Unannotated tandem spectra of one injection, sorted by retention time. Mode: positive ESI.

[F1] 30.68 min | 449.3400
{"x": [86.1081,141.0920,142.1637,143.1869,149.1134,151.1687,239.1872,267.2140,285.0892,289.2252,290.1503,291.2544,292.0323,293.0714,294.0990,309.2942,319.0671,329.1609,331.2274,334.0370,349.1345,361.1885,363.1338,364.1094,366.9571,371.1370,389.1479,389.9019,391.1022,392.0845,393.1328,394.0664,403.3921,431.4405,432.3434,433.1559], "intensity": [9.2,100.0,49.8,6.2,5.4,8.7,5.8,5.9,9.9,30.5,74.9,73.1,6.2,29.8,5.3,13.4,6.5,8.1,5.5,12.6,16.1,7.3,6.5,5.6,15.0,5.0,26.3,7.9,27.0,15.2,40.4,10.8,4.8,52.8,9.3,4.9]}

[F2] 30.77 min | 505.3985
{"x": [252.9421,265.2190,283.1402,297.0651,307.2721,313.2451,323.3136,329.2920,332.3317,338.2659,340.9400,363.1564,378.1643,379.4467,387.3005,389.0793,393.2472,403.0611,406.4698,411.3236,414.0150,419.8352,420.8851,422.8112,423.4376,445.2447,446.1403,447.1872,448.2914,463.1053,469.1979,477.1118,486.5831,487.4411,488.3173,497.1398], "intensity": [19.9,7.8,6.6,6.3,8.5,8.4,6.9,15.7,6.5,7.2,7.8,8.0,6.9,9.0,7.3,19.5,8.5,6.2,11.0,6.4,7.2,8.9,7.4,16.7,13.6,31.1,24.8,45.0,10.2,10.8,16.4,7.2,9.4,100.0,37.6,46.5]}

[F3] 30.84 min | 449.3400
{"x": [139.9104,147.1506,149.0235,150.0267,231.9817,232.9835,249.9923,250.9937,268.0819,288.0444,289.0466,293.0044,306.0549,307.0559,311.0177,318.9838,327.3539], "intensity": [10.7,10.2,40.2,23.3,29.5,56.1,28.7,29.7,13.3,34.4,100.0,35.4,20.0,47.9,14.1,23.7,12.0]}

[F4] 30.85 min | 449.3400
{"x": [85.1210,99.0427,141.1625,197.1670,233.1073,285.1423,289.1741,290.2049,291.2194,292.0913,293.0436,294.0807,308.3815,309.2001,319.1039,331.0568,332.9513,334.0442,337.3311,363.9578,365.1707,367.1995,368.2332,388.9017,389.9025,390.9838,391.9785,393.0833,394.1873,405.4068,406.2216,413.3246,417.2745,431.3899,432.3391,433.1952], "intensity": [36.3,26.3,75.4,6.2,6.8,15.9,48.4,89.1,100.0,6.7,42.9,11.8,14.7,18.3,8.9,7.5,10.0,6.5,9.7,13.2,6.5,13.2,6.8,20.1,12.4,36.0,15.7,36.4,7.7,11.0,9.1,23.7,8.6,60.6,18.5,9.4]}

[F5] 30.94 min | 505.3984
{"x": [175.0260,193.0520,266.2859,269.2607,282.0139,283.2203,323.3049,329.3943,357.2444,371.3334,387.3456,389.7446,413.2007,415.2308,417.4230,419.1884,420.1088,421.0434,422.8508,431.3073,445.2491,446.4354,447.3128,448.2834,449.3457,458.4135,459.3445,461.5573,469.0455,469.6829,470.5071,475.4218,487.2033,488.2518,497.0728,498.0446], "intensity": [12.2,8.6,13.0,12.6,6.7,7.0,6.8,13.8,7.9,6.7,14.8,13.9,7.4,7.5,14.1,7.0,10.4,11.0,26.8,13.7,58.2,35.7,43.1,21.8,12.9,6.6,11.9,10.5,10.3,7.5,7.3,14.0,100.0,59.5,33.3,10.4]}

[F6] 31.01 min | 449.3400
{"x": [149.0226,150.0260,162.0570,207.8673,218.7706,231.9813,232.9844,249.9925,250.9934,288.0441,289.0455,293.0038,299.0091,299.2482,306.0548,307.0569,308.3691,311.0211,318.9863], "intensity": [37.2,28.7,11.0,11.4,10.2,27.0,36.9,21.2,34.9,34.9,100.0,29.5,11.6,11.9,20.9,55.5,11.6,18.2,20.0]}

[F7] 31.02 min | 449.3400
{"x": [86.1204,99.0312,141.0888,142.1798,177.1159,185.1718,285.0217,289.0161,290.1354,291.2001,292.2665,293.0518,301.1560,307.0701,308.2482,309.1540,309.9536,330.9596,331.9977,333.1541,334.1108,349.2270,367.0779,380.9208,389.2233,389.9019,390.6943,391.3061,392.0787,393.0100,393.9284,405.4026,406.9938,430.8651,431.5299,432.3649], "intensity": [15.0,27.0,71.2,52.6,7.8,5.9,6.7,35.9,65.7,100.0,6.2,43.2,9.0,7.4,27.7,19.5,11.3,9.6,11.1,9.7,6.0,6.2,10.3,12.0,36.6,15.8,6.1,25.7,14.7,33.5,6.5,8.5,10.5,18.4,41.0,19.8]}

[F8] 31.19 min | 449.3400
{"x": [104.8830,149.0228,150.0266,157.9480,170.9669,189.7886,189.8787,229.1937,231.9818,232.9839,249.9959,250.9943,273.2344,276.8017,288.0441,289.0458,293.0029,306.0605,307.0549,311.0200,315.2823,318.9864], "intensity": [15.8,41.6,28.4,15.6,20.0,19.1,14.8,13.4,41.3,44.5,19.1,39.1,14.4,17.0,33.2,100.0,40.8,19.4,57.2,21.6,16.5,32.5]}

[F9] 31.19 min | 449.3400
{"x": [100.1304,141.0550,143.1461,284.9774,289.2934,290.2483,291.1484,291.9474,293.1064,293.7859,308.2408,309.1797,311.0548,318.0940,329.1357,333.0959,334.0363,337.3810,346.2356,363.3962,364.8616,366.9933,372.9323,389.1659,390.0707,391.1758,392.1397,393.1863,405.1107,406.7982,408.1586,413.1908,422.2101,431.3203,432.2641,433.3396], "intensity": [8.5,100.0,20.3,10.7,22.9,67.1,64.4,19.4,16.2,8.6,23.5,22.6,9.7,7.6,7.7,7.9,7.6,13.5,5.8,7.8,17.3,20.9,6.7,12.6,15.9,38.5,16.9,34.4,7.1,8.6,10.3,6.4,6.7,47.2,22.1,5.9]}

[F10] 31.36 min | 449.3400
{"x": [98.9907,104.9494,105.8568,130.8484,149.0225,150.0275,154.0621,185.8148,231.9812,232.9842,249.9915,250.9932,288.0444,289.0462,290.0492,292.0036,293.0049,306.0511,307.0554,318.9866,384.4715,447.2704], "intensity": [8.5,10.1,10.8,13.4,46.3,22.0,9.4,14.1,34.6,41.2,15.4,15.3,31.0,100.0,17.8,14.7,34.8,16.2,45.5,26.6,10.0,11.1]}

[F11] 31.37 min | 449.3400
{"x": [85.1071,100.1249,141.1458,142.1541,143.1650,148.9762,151.0629,211.2018,285.0677,289.3478,290.1581,291.1434,291.9219,293.0984,301.1387,307.1671,308.3553,309.3062,310.1403,318.9652,329.3202,331.1830,333.0543,337.2494,347.2750,361.2333,363.8920,365.0123,367.1869,389.4084,390.9901,391.8683,393.0126,413.4228,431.2948,432.2647], "intensity": [46.2,12.9,87.7,46.1,33.6,11.5,7.4,6.2,6.5,41.5,63.0,100.0,14.6,20.9,11.9,11.7,28.6,21.1,6.1,18.7,12.6,10.8,7.5,19.4,6.2,8.2,6.6,21.6,13.2,31.2,39.2,6.2,59.8,8.3,43.3,17.9]}

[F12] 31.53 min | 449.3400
{"x": [104.1001,104.9013,127.0688,149.0231,150.0278,170.1942,226.8619,231.9810,232.9838,258.2188,288.0461,289.0460,292.0027,293.0050,307.0569,318.9864,337.6974,363.2512], "intensity": [13.3,14.9,16.5,47.7,20.8,16.6,13.7,41.2,41.3,13.1,25.4,100.0,18.4,25.1,60.0,29.5,15.0,14.4]}

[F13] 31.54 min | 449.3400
{"x": [141.0806,142.0845,143.1414,148.9680,250.0158,269.0864,279.1979,284.0286,285.1618,290.2494,291.2339,292.1015,293.0464,309.2621,311.0732,318.0388,337.1177,353.0519,361.3391,367.1918,371.1817,375.3117,389.1467,390.0782,391.0790,392.0519,393.1091,394.1667,404.1324,406.1551,408.1927,413.3387,420.8546,431.2791,432.2536,440.8983], "intensity": [83.9,66.9,31.8,14.9,6.1,13.2,6.9,12.8,12.8,83.9,100.0,16.3,41.7,35.7,5.5,7.7,10.4,9.0,12.1,14.9,6.1,6.0,45.6,9.2,18.7,9.6,41.9,10.5,6.7,5.8,14.6,10.0,6.2,91.5,23.7,14.4]}

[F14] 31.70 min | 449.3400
{"x": [91.1257,142.8784,149.0226,150.0265,229.2370,231.9822,232.9837,249.9913,250.9925,288.0440,289.0463,292.0018,293.0044,307.0565,311.0210,318.9825,341.3591,373.2932,420.2840,444.6552], "intensity": [16.7,13.9,47.6,36.2,14.2,28.3,63.5,22.5,34.0,34.5,100.0,20.7,33.9,48.1,15.8,29.1,16.0,12.9,15.1,15.2]}

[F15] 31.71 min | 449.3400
{"x": [86.0929,99.0999,141.1341,239.0069,285.0341,290.2929,291.1379,292.0235,292.9830,301.2357,305.2916,307.2557,308.2222,309.2042,310.0193,317.9659,331.1035,333.2537,337.2647,343.0517,361.3215,363.9730,365.0210,367.1281,368.0050,372.8031,389.1740,389.9944,391.0915,393.0775,403.2937,405.0119,411.8704,413.2419,431.4281,432.4396], "intensity": [16.2,30.9,100.0,8.7,11.8,73.8,78.4,7.4,43.4,10.4,9.1,14.1,29.4,35.6,7.0,9.5,14.3,8.8,13.7,8.7,7.5,15.1,7.2,18.5,7.5,7.3,40.9,9.6,40.6,56.2,10.6,7.5,9.2,11.3,84.5,27.6]}

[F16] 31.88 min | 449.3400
{"x": [104.9514,122.0384,149.0230,150.0265,231.9823,232.9834,250.9949,288.0453,289.0466,293.0059,306.0561,307.0557,318.9843,329.0161], "intensity": [15.3,15.6,45.8,23.5,31.4,51.1,37.2,34.3,100.0,30.1,17.6,48.0,21.2,14.3]}

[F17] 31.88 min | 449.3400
{"x": [141.1137,149.0918,150.9533,167.0410,239.0822,285.2957,289.3218,290.2161,291.2149,292.2118,293.0634,307.2703,308.2063,309.1648,313.0639,317.1421,319.1062,329.0277,330.8766,337.2413,350.2247,366.9664,375.2632,389.2686,390.0115,391.2164,392.1641,393.2535,394.2235,403.1125,407.3091,408.8348,413.3831,414.2200,431.3911,432.1883], "intensity": [100.0,7.3,7.0,6.9,6.4,12.3,49.2,85.1,82.1,6.4,22.6,19.9,27.0,41.4,9.8,7.3,5.9,6.1,9.3,14.0,6.2,13.0,6.8,29.9,33.5,55.8,20.4,44.3,9.2,7.0,8.2,8.9,15.0,9.9,50.6,13.6]}

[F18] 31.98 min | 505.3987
{"x": [205.0556,237.9774,252.9477,281.1078,283.1144,329.3783,338.9798,355.3421,362.9392,364.2203,365.0245,365.9125,384.1578,385.2704,387.0050,389.1093,389.8705,419.0316,419.9079,421.0560,423.0125,424.0458,425.0930,431.2609,437.1037,445.1553,446.2781,447.2837,448.1719,461.2296,467.2339,469.5064,486.5276,487.5182,488.4068,497.1369], "intensity": [10.3,8.2,8.8,10.2,7.4,7.9,10.8,6.9,7.6,7.1,19.2,9.8,8.8,10.2,27.1,17.6,10.1,8.2,12.8,19.7,38.2,8.3,7.2,15.5,10.3,62.7,33.1,31.4,13.2,15.7,8.0,13.4,13.6,100.0,51.5,52.7]}

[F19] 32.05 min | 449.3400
{"x": [135.0142,136.0193,149.0227,150.0273,217.1135,231.9231,231.9816,232.9838,245.1523,249.9916,250.9929,288.0463,288.8367,289.0462,293.0035,307.0580,318.9828,337.2318,356.8008], "intensity": [14.6,12.0,36.5,22.8,15.3,15.7,43.9,51.3,14.1,27.9,24.9,27.9,14.5,100.0,34.5,65.9,28.9,21.7,15.1]}

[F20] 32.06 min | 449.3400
{"x": [99.1177,100.1241,141.1814,142.1674,143.1800,178.9682,243.1095,277.3146,284.9939,289.1665,290.1268,291.1395,293.0063,301.0403,308.2673,309.2268,310.0041,323.3679,324.9054,329.3247,331.2491,333.1245,334.0707,343.2549,345.1729,349.1373,350.1191,367.1064,381.3652,389.2772,390.0551,391.1029,392.0638,393.1407,394.1151,431.3332], "intensity": [32.4,22.5,95.5,71.2,10.0,10.7,7.5,11.1,23.4,28.4,100.0,99.0,22.3,12.6,40.2,64.7,9.7,6.8,7.3,9.1,8.3,13.9,20.1,7.5,7.5,11.9,6.8,45.2,10.5,52.2,18.5,44.2,40.0,33.7,9.5,87.5]}

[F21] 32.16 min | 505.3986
{"x": [253.0311,269.0991,273.0219,283.1945,297.1268,329.2720,330.1546,331.2942,333.3334,343.2620,345.2089,364.9320,385.1305,387.1786,388.9719,403.1361,411.4233,417.3827,420.0637,420.9573,422.9275,424.1212,429.1351,431.1443,445.1593,446.0907,447.2226,448.0919,461.3809,463.7505,467.0846,469.3347,487.2212,488.2541,495.5186,497.1880], "intensity": [8.4,9.4,11.9,14.0,9.7,31.3,9.9,9.6,8.3,16.2,11.7,14.7,8.5,24.1,14.9,9.4,9.3,21.7,9.5,17.3,35.9,17.5,11.2,19.6,65.4,19.7,73.1,11.1,16.2,8.8,8.9,9.9,100.0,54.8,8.4,46.6]}

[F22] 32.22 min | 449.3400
{"x": [145.1858,149.0231,150.0281,151.0262,164.9063,227.2386,231.9815,232.9824,249.9924,250.9940,268.2820,288.0446,289.0462,292.0050,305.2632,306.0556,307.0552,415.2578], "intensity": [17.1,40.3,17.7,17.5,14.4,18.8,22.7,60.7,30.9,35.7,15.4,34.7,100.0,22.0,14.0,33.6,53.0,17.3]}

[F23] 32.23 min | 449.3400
{"x": [85.0356,100.1297,141.0995,142.1757,149.1865,281.8047,285.0735,288.9574,290.0970,291.1838,292.1087,293.0409,307.1975,308.2488,309.2561,331.1724,333.9273,337.1097,338.3531,363.7725,365.2048,367.1687,386.9177,389.1196,389.9439,391.1111,391.9814,393.0752,406.9337,411.2708,413.3421,414.0765,430.6772,431.3298,432.1625,433.2502], "intensity": [28.4,10.7,100.0,62.2,7.8,9.0,7.9,31.0,73.7,60.3,15.5,18.9,8.4,34.4,41.5,10.6,14.8,11.6,8.6,7.7,8.7,31.9,11.4,37.5,7.9,29.3,16.1,42.3,8.6,9.1,13.1,8.0,12.7,66.7,17.1,10.5]}

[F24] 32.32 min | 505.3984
{"x": [123.1507,193.1127,223.0822,253.0465,263.2146,264.7381,283.2996,293.2999,329.3623,332.2064,333.3228,335.1748,341.2403,343.0732,364.9814,371.0942,375.2021,383.3624,386.8524,417.2582,420.1099,420.8858,422.9232,423.9174,429.2931,431.3921,432.4872,445.1743,446.0301,447.1763,461.7386,463.3985,469.3098,487.2420,488.3450,497.1844], "intensity": [10.5,9.8,7.0,15.0,8.4,10.8,8.0,6.9,10.0,10.2,8.7,8.4,7.1,13.2,9.0,11.2,12.5,12.8,21.3,8.5,10.8,12.2,36.9,12.1,12.2,13.0,10.9,77.0,20.5,71.3,10.3,11.3,12.5,100.0,49.9,30.3]}

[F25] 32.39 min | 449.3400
{"x": [117.8406,128.8714,134.8357,149.0228,150.0261,217.7624,231.9808,232.9836,234.8574,249.9930,275.1842,289.0462,293.0051,306.0517,307.0563,325.9048,333.9873,355.0092,383.2960,424.1605], "intensity": [14.5,13.2,12.1,50.7,26.7,15.6,41.5,43.2,13.9,34.8,16.7,100.0,27.5,23.7,40.5,16.8,15.6,14.7,17.0,15.5]}

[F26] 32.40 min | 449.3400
{"x": [142.1803,195.0959,227.1305,245.0877,288.2252,289.2493,290.2367,291.1992,293.0230,294.2104,301.1262,308.3223,309.3439,310.2011,319.1079,331.0181,337.2017,346.8587,349.2052,364.8594,367.0404,368.0098,375.3448,389.1509,390.0651,391.1441,392.0409,393.0710,394.1338,404.7821,413.3896,414.4069,417.3617,422.0395,431.2157,432.2647], "intensity": [56.7,8.1,7.8,8.1,17.4,41.0,69.8,100.0,33.8,9.6,9.5,20.3,17.6,11.3,18.4,11.8,12.0,7.4,11.0,6.7,10.8,11.2,7.3,35.4,21.2,42.1,12.5,64.0,10.5,9.2,12.1,14.0,7.2,6.8,84.9,12.0]}

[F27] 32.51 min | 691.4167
{"x": [133.0860,153.1869,155.9091,206.8265,234.2632,284.1988,294.7134,301.1397,322.0042,389.2030,412.8557,413.2663,423.1389,444.9331,548.0875,571.5475,606.0083,631.4014,673.4982], "intensity": [4.0,2.1,1.9,1.9,1.7,2.0,2.0,9.3,2.0,2.1,2.3,13.5,2.3,2.3,2.0,2.9,2.1,2.1,100.0]}

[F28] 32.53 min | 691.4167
{"x": [301.1212,413.2618,414.0586,593.7335,617.3065,630.8266,631.6330,632.5740,633.4658,672.7792,673.5853,674.4604], "intensity": [26.8,100.0,1.5,1.1,1.2,1.6,2.6,1.6,3.3,4.2,22.5,7.4]}

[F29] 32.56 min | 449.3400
{"x": [122.9953,149.0234,150.0253,169.9668,223.1213,223.1286,231.9828,232.9830,249.9930,250.9929,284.9308,287.8844,288.0435,289.0459,293.0039,307.0552], "intensity": [17.3,39.1,36.7,21.3,12.3,12.7,32.3,55.8,18.5,35.8,13.6,14.1,34.2,100.0,34.1,66.2]}

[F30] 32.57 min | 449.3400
{"x": [142.1805,143.1865,167.2091,239.2130,289.1710,290.2182,291.2446,292.9765,306.2927,307.2736,308.3823,309.2715,331.2808,333.0692,334.0354,337.2517,343.8517,345.1057,350.0570,361.3124,363.8709,367.2389,368.2592,389.1550,390.1685,391.1494,392.1809,393.1940,405.1949,407.3921,411.2211,412.4766,430.7062,431.4619,432.4111,433.1797], "intensity": [59.0,8.4,6.9,6.9,29.1,63.1,100.0,12.9,6.0,13.3,18.3,16.3,7.2,10.0,9.5,21.6,6.1,8.8,6.1,7.7,17.5,11.8,6.4,36.5,10.8,33.5,13.6,39.9,22.7,6.6,8.2,6.2,9.1,56.1,8.7,7.2]}

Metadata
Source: Homo sapiens
Acquired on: LTQ Velos ETD
Material: blood plasma
Method: LC-MS/MS lipidomics, positive mode
Clinical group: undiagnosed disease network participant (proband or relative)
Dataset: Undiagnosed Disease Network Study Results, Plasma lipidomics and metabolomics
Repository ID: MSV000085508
